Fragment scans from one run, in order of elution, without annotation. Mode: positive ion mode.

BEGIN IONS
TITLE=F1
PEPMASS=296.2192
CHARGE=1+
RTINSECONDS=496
57.9356 33
69.0447 37
73.0284 45
91.0633 38
101.8505 37
108.0202 38
126.1691 41
131.0791 43
149.1031 41
161.0704 47
184.9572 40
296.2155 999
END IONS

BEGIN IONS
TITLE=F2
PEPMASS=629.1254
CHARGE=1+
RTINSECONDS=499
149.0228 28
177.0877 102
193.0491 79
207.0984 227
219.0652 23
237.0755 15
245.0427 13
249.0751 131
253.1405 13
283.1505 90
289.0672 51
381.0555 10
397.0900 36
407.0746 27
425.0818 11
437.0827 55
481.1086 86
629.1243 999
END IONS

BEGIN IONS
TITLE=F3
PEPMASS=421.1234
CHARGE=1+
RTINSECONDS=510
193.0823 58
249.1109 58
267.0670 65
277.1386 70
315.2297 89
333.2397 405
355.0649 94
359.2539 98
361.1973 128
363.2136 69
363.2502 127
375.0914 272
380.0998 122
393.1025 672
398.1068 999
403.2458 154
416.1176 667
421.1191 151
END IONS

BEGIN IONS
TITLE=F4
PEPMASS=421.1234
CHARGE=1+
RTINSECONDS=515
193.0824 34
277.1403 30
333.2019 31
333.2395 40
337.0573 27
349.1987 27
355.0643 116
357.0785 31
359.2544 32
361.1985 50
363.2488 30
375.0911 283
380.0956 76
393.1016 999
398.1069 585
416.1180 461
417.1385 28
421.1222 92
END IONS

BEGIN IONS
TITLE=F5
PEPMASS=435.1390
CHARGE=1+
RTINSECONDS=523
267.0706 38
284.9883 47
289.2135 36
333.2044 36
355.0650 38
361.2307 67
369.0815 55
371.0976 45
375.2124 37
375.2510 131
377.2289 65
389.1065 173
394.1109 102
407.1171 627
412.1229 999
417.2626 32
430.1336 878
435.1397 140
END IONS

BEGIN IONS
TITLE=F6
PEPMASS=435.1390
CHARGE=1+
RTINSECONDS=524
263.1616 54
267.0688 52
270.9734 41
288.9810 48
289.2137 120
333.2001 38
351.0681 40
361.2311 80
369.0820 70
375.2110 61
375.2490 115
377.2276 62
389.1063 177
394.1089 116
407.1170 674
412.1226 999
430.1330 808
435.1363 143
END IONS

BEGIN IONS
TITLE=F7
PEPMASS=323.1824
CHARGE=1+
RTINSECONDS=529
116.0726 17
119.9997 16
135.0351 18
209.0794 19
223.9504 17
259.1663 18
263.1628 24
265.1768 29
277.1783 38
277.2171 46
305.1733 19
305.2108 51
305.2467 44
323.1835 999
END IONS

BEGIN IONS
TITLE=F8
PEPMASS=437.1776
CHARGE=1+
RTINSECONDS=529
193.0824 130
210.1845 300
218.0592 119
219.0673 187
227.2112 140
232.0739 106
246.0911 87
293.1711 73
299.0221 76
307.1497 87
334.1664 122
349.1958 78
353.0683 81
377.2661 121
379.2457 103
409.1174 485
414.1224 484
432.1331 999
END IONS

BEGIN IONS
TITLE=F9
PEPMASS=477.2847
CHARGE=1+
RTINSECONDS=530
217.1040 103
309.0971 999
END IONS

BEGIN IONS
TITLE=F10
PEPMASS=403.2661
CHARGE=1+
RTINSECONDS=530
83.1117 124
235.0246 313
257.9112 125
259.7592 118
343.1297 459
375.1668 443
377.0174 177
378.8728 134
385.2300 147
398.1834 999
399.9760 134
END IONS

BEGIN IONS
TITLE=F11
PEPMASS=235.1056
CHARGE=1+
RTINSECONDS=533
111.0534 227
151.0389 574
152.0422 25
235.1059 999
END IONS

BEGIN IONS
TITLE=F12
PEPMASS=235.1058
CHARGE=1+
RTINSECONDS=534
111.0534 172
151.0388 438
152.0421 10
235.1057 999
END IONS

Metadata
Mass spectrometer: LTQ Orbitrap Elite
Run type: blank
Method: LC-MS/MS positive mode, LTQ Orbitrap Elite
Dataset: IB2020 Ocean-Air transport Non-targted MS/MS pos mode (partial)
